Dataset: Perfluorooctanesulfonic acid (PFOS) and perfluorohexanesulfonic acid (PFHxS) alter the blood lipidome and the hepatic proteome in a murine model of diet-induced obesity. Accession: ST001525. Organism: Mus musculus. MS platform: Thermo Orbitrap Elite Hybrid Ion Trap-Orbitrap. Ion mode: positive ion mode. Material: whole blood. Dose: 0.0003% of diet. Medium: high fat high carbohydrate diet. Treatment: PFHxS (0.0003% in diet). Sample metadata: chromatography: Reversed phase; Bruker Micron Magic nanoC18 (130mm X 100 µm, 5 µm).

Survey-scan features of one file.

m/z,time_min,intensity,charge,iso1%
735.572,51.15,1.1e4,-,-
501.627,51.15,8.6e3,-,-
546.353,51.15,8.1e3,-,-
804.548,51.15,7.6e3,-,-
799.565,51.15,7.4e3,-,-
495.328,51.15,6.7e3,-,-
701.557,51.15,6.1e3,-,-
770.605,51.15,5.9e3,-,-
811.160,51.22,6.6e3,-,-
399.096,51.34,4.5e3,-,-
368.425,51.34,4.0e3,-,-
496.340,51.41,1.1e4,-,-
788.540,51.41,4.1e3,-,-
468.308,51.49,8.1e3,-,-
450.297,51.62,2.5e3,-,-
391.091,51.69,3.6e3,-,-
392.090,51.69,2.5e3,-,-
419.038,51.69,2.1e3,-,-
364.261,51.79,3.3e3,-,-
354.346,51.79,2.4e3,-,-
354.192,51.79,1.9e3,-,-
912.143,51.79,1.5e3,-,-
385.346,51.79,1.5e3,-,-
368.339,51.79,1.0e3,-,-
638.213,51.84,2.3e3,-,-
370.241,51.84,1.2e3,-,-
802.592,51.84,1.1e3,-,-
355.465,51.84,1.0e3,-,-
371.162,51.86,4.2e3,1,24
776.578,51.86,1.4e3,-,-
769.591,51.86,1.1e3,-,-
722.595,51.86,1.1e3,-,-
385.379,51.86,8.9e2,-,-
617.176,51.88,1.6e3,-,-
622.513,51.88,1.3e3,-,-
355.472,51.88,9.2e2,-,-
545.342,51.98,1.1e3,-,-
526.328,51.98,8.8e2,-,-
354.347,52.04,1.6e3,-,-
428.739,52.08,1.1e3,-,-
625.517,52.11,1.1e3,-,-
908.257,52.11,9.3e2,-,-
636.385,52.11,8.7e2,-,-
632.567,52.16,7.8e2,-,-
363.196,52.18,1.8e3,-,-
763.601,52.18,7.8e2,-,-
1074.304,52.22,8.2e2,-,-
400.005,52.26,1.0e3,-,-
522.118,52.26,9.0e2,-,-
467.336,52.26,9.0e2,-,-
471.130,52.33,1.2e4,-,-
449.149,52.33,8.1e3,1,16
493.112,52.33,1.6e3,-,-
439.341,52.43,1.4e3,-,-
519.102,52.43,1.1e3,-,-
411.094,52.43,8.9e2,-,-
433.153,52.49,1.5e4,1,19
495.128,52.49,7.8e3,1,21
443.929,52.49,1.2e3,-,-
494.324,52.56,1.8e4,-,-
624.198,52.56,8.4e3,-,-
387.193,52.56,4.2e3,1,22
400.079,52.56,3.0e3,-,-
912.144,52.56,1.7e3,-,-
656.318,52.56,1.4e3,-,-
627.196,52.56,1.1e3,-,-
361.273,52.56,1.1e3,-,-
358.149,52.56,1.1e3,-,-
399.080,52.59,6.9e3,2,52
367.194,52.59,1.8e3,-,-
361.031,52.59,1.1e3,-,-
383.156,52.59,1.1e3,-,-
476.313,52.62,8.9e3,1,27
490.114,52.62,3.0e3,-,-
365.145,52.62,2.1e3,-,-
530.137,52.62,1.2e3,-,-
485.113,52.62,8.9e2,-,-
360.067,52.62,8.6e2,-,-
369.141,52.64,2.4e3,-,-
911.143,52.64,2.3e3,-,-
603.105,52.64,1.2e3,-,-
391.284,52.64,1.0e3,-,-
666.208,52.64,9.2e2,-,-
459.906,52.69,7.3e3,-,-
357.146,52.69,5.2e3,-,-
392.157,52.69,5.1e3,1,20
597.060,52.69,4.2e3,1,36
625.084,52.69,2.4e3,-,-
465.250,52.69,2.1e3,-,-
410.167,52.69,1.9e3,-,-
406.172,52.69,1.5e3,-,-
913.142,52.69,1.5e3,-,-
487.104,52.69,1.4e3,-,-
433.047,52.69,1.4e3,-,-
367.882,52.69,1.3e3,-,-
387.151,52.69,9.1e2,-,-
363.289,52.69,8.1e2,-,-
489.111,52.74,1.8e4,-,-
377.091,52.74,5.2e3,-,-
597.929,52.74,2.1e3,-,-
